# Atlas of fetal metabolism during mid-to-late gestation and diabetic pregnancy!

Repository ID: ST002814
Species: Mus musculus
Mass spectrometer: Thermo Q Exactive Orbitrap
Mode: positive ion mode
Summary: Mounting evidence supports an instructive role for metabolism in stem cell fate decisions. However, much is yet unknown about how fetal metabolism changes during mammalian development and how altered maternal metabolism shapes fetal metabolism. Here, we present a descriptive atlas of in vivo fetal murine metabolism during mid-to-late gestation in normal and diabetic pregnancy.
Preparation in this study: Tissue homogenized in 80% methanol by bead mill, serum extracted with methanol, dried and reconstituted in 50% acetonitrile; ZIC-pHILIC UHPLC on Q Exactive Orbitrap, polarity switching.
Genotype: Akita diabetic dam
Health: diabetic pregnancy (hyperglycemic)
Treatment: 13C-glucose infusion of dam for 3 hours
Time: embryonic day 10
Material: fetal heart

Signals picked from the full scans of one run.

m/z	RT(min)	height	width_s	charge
210.092	3.82	4.2e4	25	-
234.171	3.82	3.6e4	57	-
210.175	3.82	3.3e4	28	-
210.157	3.82	3.3e4	28	-
212.054	3.82	2.4e4	54	-
136.049	3.82	2.3e4	26	-
346.162	3.82	2.1e4	63	-
143.071	3.82	1.9e4	54	-
165.088	3.82	1.5e4	16	-
148.061	3.88	1.9e5	44	-
199.157	3.88	1.4e5	26	2
200.238	3.88	1.0e5	38	-
302.139	3.88	7.9e4	57	-
146.118	3.88	6.9e4	44	-
90.056	3.88	5.4e4	48	-
155.046	3.88	4.9e4	41	-
171.077	3.88	4.9e4	48	-
165.076	3.88	4.9e4	44	-
325.155	3.88	4.2e4	32	-
115.064	3.88	3.3e4	29	-
182.057	3.88	3.3e4	48	-
173.093	3.88	3.2e4	44	-
152.057	3.88	1.9e4	26	-
142.087	3.93	1.8e5	51	-
148.134	3.93	1.6e5	19	-
226.083	3.93	1.0e5	41	-
210.051	3.93	8.7e4	29	-
192.070	3.93	7.6e4	25	-
220.030	3.93	5.2e4	22	-
297.166	3.93	3.4e4	26	-
114.035	3.93	2.5e4	26	-
376.172	3.93	2.5e4	38	-
140.071	3.93	2.0e4	57	-
140.046	3.93	1.8e4	32	-
201.088	3.93	1.7e4	63	-
84.082	3.93	1.7e4	22	-
237.088	3.98	1.9e5	26	1
166.073	3.98	1.9e5	29	-
400.245	3.98	9.8e4	352	-
328.140	3.98	9.5e4	48	1
185.058	3.98	8.4e4	41	-
210.215	3.98	6.4e4	47	-
210.143	3.98	4.4e4	32	-
210.115	3.98	3.9e4	47	-
276.127	3.98	3.3e4	63	-
361.142	3.98	3.0e4	50	-
288.092	3.98	3.0e4	26	-
178.134	3.98	2.8e4	19	-
208.065	3.98	2.7e4	44	-
181.054	3.98	2.3e4	25	-
244.064	3.98	2.2e4	25	-
241.129	3.98	2.1e4	29	-
254.124	3.98	1.8e4	26	-
258.155	3.98	1.7e4	19	-
241.155	4.04	2.8e5	120	1
166.144	4.04	1.6e5	22	-
166.094	4.04	1.5e5	28	-
385.198	4.04	1.5e5	25	1
166.031	4.04	1.5e5	22	1
166.111	4.04	1.0e5	31	-
270.155	4.04	8.8e4	35	-
331.166	4.04	8.5e4	19	-
149.081	4.04	7.3e4	38	-
149.060	4.04	7.0e4	28	-
166.093	4.04	6.7e4	31	-
404.219	4.04	6.5e4	35	-
188.069	4.04	6.4e4	41	-
212.178	4.04	5.3e4	47	-
364.178	4.04	4.1e4	16	-
210.056	4.04	3.9e4	22	-
167.148	4.04	3.6e4	19	-
190.087	4.04	3.2e4	25	-
652.378	4.04	3.1e4	29	-
198.134	4.04	3.1e4	31	-
442.365	4.04	3.0e4	22	-
125.060	4.04	2.8e4	44	-
300.121	4.04	2.8e4	41	-
238.119	4.04	2.6e4	57	-
114.099	4.04	2.3e4	22	-
126.067	4.04	2.2e4	63	-
239.103	4.04	1.9e4	47	-
172.059	4.04	1.6e4	22	-
377.175	4.09	2.8e5	28	1
192.087	4.09	1.3e5	38	-
180.033	4.09	1.3e5	38	-
298.115	4.09	9.6e4	41	-
328.178	4.09	8.6e4	25	-
354.194	4.09	8.0e4	19	-
167.084	4.09	7.8e4	28	-
103.055	4.09	7.5e4	25	-
294.137	4.09	5.8e4	25	-
255.145	4.09	4.5e4	51	-
210.102	4.09	4.1e4	16	-
131.050	4.09	4.1e4	28	-
152.038	4.09	4.0e4	31	-
324.130	4.09	3.9e4	32	-
248.171	4.09	3.7e4	208	-
350.137	4.09	3.0e4	22	-
212.150	4.09	2.9e4	44	-
101.072	4.09	2.9e4	189	-
